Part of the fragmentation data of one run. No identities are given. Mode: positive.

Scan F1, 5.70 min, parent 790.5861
790.5754:999  699.0209:329  620.5977:384  604.9996:384  490.5942:329  371.1685:428  272.9637:351  167.0591:373  158.9379:351  117.0926:582

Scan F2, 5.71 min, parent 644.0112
644.0138:999  579.0620:55  572.8788:53  420.0576:69  360.8588:57  335.7296:55  317.0576:135  243.0301:63  173.0174:63  100.9950:59

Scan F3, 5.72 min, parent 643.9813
622.0328:642  617.9651:666  602.0299:999  493.1075:690  479.2373:666  450.8856:618  317.0454:690  314.1973:761  286.0773:809  206.9992:809

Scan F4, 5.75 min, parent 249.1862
249.1874:999  225.1505:119  221.0897:62  194.1331:113  193.1197:289  191.0885:57  176.1184:62  151.0902:81  132.9962:67  116.9868:59

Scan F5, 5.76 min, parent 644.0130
644.0163:999  597.4377:96  589.0900:118  499.8641:87  479.3109:93  446.3382:90  317.0546:130  255.0887:93  188.9587:87  98.9861:133

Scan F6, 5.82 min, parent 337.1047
337.1072:999  315.1745:110  312.8936:67  293.2457:70  259.1471:104  236.0557:96  209.0811:70  167.1344:62  153.0468:64  125.0243:72

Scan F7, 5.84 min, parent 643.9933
612.0774:218  597.2507:227  566.3137:193  374.9856:185  341.1561:227  329.0445:260  324.0578:252  317.0627:999  296.1968:193  281.0355:252

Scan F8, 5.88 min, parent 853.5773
853.5839:999  852.0013:69  830.0231:79  812.0100:86  788.5541:104  508.3528:74  339.0733:96  266.1189:79  230.1101:84  177.0162:72

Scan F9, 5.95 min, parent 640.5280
624.3156:83  605.7977:86  581.9202:86  400.2478:345  399.2514:999  299.1632:291  242.2843:265  199.0721:164  154.0885:89  152.9888:81

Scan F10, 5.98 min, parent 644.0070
644.0104:999  640.9973:132  600.4825:85  567.1884:85  537.0900:78  317.0574:210  281.0416:88  269.1775:98  243.0290:148  207.0047:166

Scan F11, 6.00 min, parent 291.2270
289.2924:999  289.2111:542  286.0904:771  250.8518:485  238.9644:742  221.1546:828  148.8991:571

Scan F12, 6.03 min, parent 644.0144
644.0103:999  596.0298:95  525.2250:82  359.8719:89  317.0681:89  317.0270:84  281.0427:247  245.0436:77  207.0024:89  98.9848:77

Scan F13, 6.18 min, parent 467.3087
467.3149:999  441.1859:80  439.1697:75  429.0723:69  415.1436:80  410.0695:63  297.0657:66  270.1509:83  162.9199:80  111.0813:98

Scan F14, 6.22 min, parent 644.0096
644.0126:999  603.1567:128  601.9932:90  567.9866:125  317.0624:87  281.0443:80  228.9004:87  204.9552:80  104.9996:83  101.0013:87

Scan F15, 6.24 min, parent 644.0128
644.0112:999  600.4704:85  557.7253:76  523.9270:73  515.1448:78  490.4967:73  482.1110:68  464.4522:80  317.0618:124  113.0034:80

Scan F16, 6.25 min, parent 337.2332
335.2628:874  307.0102:718  303.9485:750  275.1971:874  243.1031:624  237.1630:593  230.9179:781  209.1853:906  123.0419:999  118.9142:999

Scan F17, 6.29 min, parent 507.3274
507.3275:999  488.0774:82  487.3649:90  463.1848:85  451.7317:82  397.0511:70  394.6631:85  387.1851:97  211.2005:75  172.9419:70

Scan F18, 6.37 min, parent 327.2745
327.2717:999  325.2350:142  310.3108:370  304.1801:105  293.2956:92  282.0192:89  147.0838:84  125.1393:81  95.0134:199  77.0053:147

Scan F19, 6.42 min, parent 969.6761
969.6689:999  898.8955:59  564.0604:55  490.0060:55  415.2253:68  339.2365:68  331.2055:59  315.0764:76  160.1405:72  120.0798:57

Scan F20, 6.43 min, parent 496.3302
496.3318:999  493.8237:80  493.3273:78  453.9701:67  400.2534:63  349.0812:63  344.1430:74  314.2772:71  268.0172:63  260.9947:63

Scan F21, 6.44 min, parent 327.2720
327.2734:999  310.3167:283  296.9803:70  293.8768:66  209.1135:66  189.1182:77  162.1002:66  95.0161:465  81.0704:127  77.0039:257

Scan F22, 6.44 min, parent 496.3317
496.3326:999  493.3254:119  487.3238:116  412.3616:109  395.2258:126  313.2758:214  284.0107:102  249.1033:109  219.9527:99  88.0370:99

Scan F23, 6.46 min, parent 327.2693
310.3120:340  239.9396:220  177.1335:240  141.0731:193  109.0976:306  109.0280:253  98.9845:180  97.1005:260  95.0159:999  77.0051:460

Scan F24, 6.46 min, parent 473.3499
473.3492:999  440.9925:85  422.0434:67  373.1899:69  358.1308:69  337.0951:67  297.0177:64  214.9483:80  117.0900:139  113.0060:64

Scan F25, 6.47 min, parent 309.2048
309.2061:999  307.0552:71  303.1449:76  292.9799:63  289.2159:71  287.1220:79  287.0220:71  246.8997:65  151.1356:57  123.1150:60

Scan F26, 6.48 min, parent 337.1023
337.1032:999  335.2384:67  319.2292:55  314.1695:64  311.2288:64  287.3608:96  215.0544:119  132.9838:61  111.1207:110  82.9433:58

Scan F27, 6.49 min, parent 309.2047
309.2071:999  290.9609:121  278.8244:62  252.9986:121  239.1542:66  222.1512:59  219.8745:59  212.2031:73  173.0177:139  128.9546:55

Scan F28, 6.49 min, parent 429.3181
429.3212:999  316.9621:61  291.0204:43  249.0190:69  246.9856:45  226.9548:69  195.0212:50  158.9550:46  103.9807:51  81.8692:51

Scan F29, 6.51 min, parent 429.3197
429.3240:999  403.7443:88  346.0451:97  344.2247:99  328.1786:94  321.2055:77  200.9924:83  168.0114:86  165.0360:86  153.0299:80

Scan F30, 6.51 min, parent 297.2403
297.2390:999  258.2559:61  245.0740:58  237.0377:73  233.0866:82  217.1902:58  186.0153:75  151.1105:68  125.0633:95  82.0613:75

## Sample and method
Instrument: impact
Sample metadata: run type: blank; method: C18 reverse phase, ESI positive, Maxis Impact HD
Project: Malawi Legume Study
Keywords: Stool, metabolomics
Repository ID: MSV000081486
